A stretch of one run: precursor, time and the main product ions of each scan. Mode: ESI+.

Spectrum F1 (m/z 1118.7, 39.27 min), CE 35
mz,intensity
648.6,100
956.4,63
582.8,58
1100.4,37
1091.8,12

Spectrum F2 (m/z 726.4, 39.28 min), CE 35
mz,intensity
609.3,100
608.4,56
606.1,33
685.2,31
707.7,30
652.5,24
703.1,24
369.4,18
488.1,17
708.8,16

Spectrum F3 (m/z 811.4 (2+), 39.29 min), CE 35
mz,intensity
736.6,100
680.1,41
788.1,14
1164.6,14
737.5,13
1165.6,10
793.2,8
666.5,8
681.0,8
723.0,8

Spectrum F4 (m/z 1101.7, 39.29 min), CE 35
mz,intensity
665.2,100
647.3,31
1083.6,26
485.3,18
1043.4,15
892.4,9
607.4,9
891.4,8
486.3,8
970.4,7

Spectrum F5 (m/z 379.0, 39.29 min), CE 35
mz,intensity
311.0,100
310.0,34

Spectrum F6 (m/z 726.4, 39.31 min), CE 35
mz,intensity
608.5,100
609.7,55
685.6,17
708.7,16
677.4,16
627.7,13
587.6,12
567.4,10
627.0,10
707.2,9

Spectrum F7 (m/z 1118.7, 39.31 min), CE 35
mz,intensity
737.6,100
486.1,69
688.5,64
828.6,55
358.4,50
989.5,40
730.9,30
1009.0,24
1082.9,22

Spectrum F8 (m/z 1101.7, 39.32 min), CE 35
mz,intensity
665.3,100
1083.6,32
647.3,30
1043.5,21
485.3,18
607.3,11
970.5,8
891.3,7
486.2,7
892.3,7

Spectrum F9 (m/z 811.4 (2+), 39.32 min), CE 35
mz,intensity
737.0,100
680.1,76
736.3,64
788.2,28
1164.6,21
666.1,20
1165.6,15
722.7,13
681.0,13
1222.7,9

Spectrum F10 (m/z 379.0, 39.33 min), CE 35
mz,intensity
311.0,100
310.0,37

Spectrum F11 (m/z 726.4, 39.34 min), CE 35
mz,intensity
608.3,100
609.3,64
707.1,36
685.5,26
627.5,24
451.8,18
600.4,17
631.5,15
703.0,14
485.0,14

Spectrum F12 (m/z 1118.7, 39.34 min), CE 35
mz,intensity
776.4,100
948.7,97
1100.9,83
1000.7,42

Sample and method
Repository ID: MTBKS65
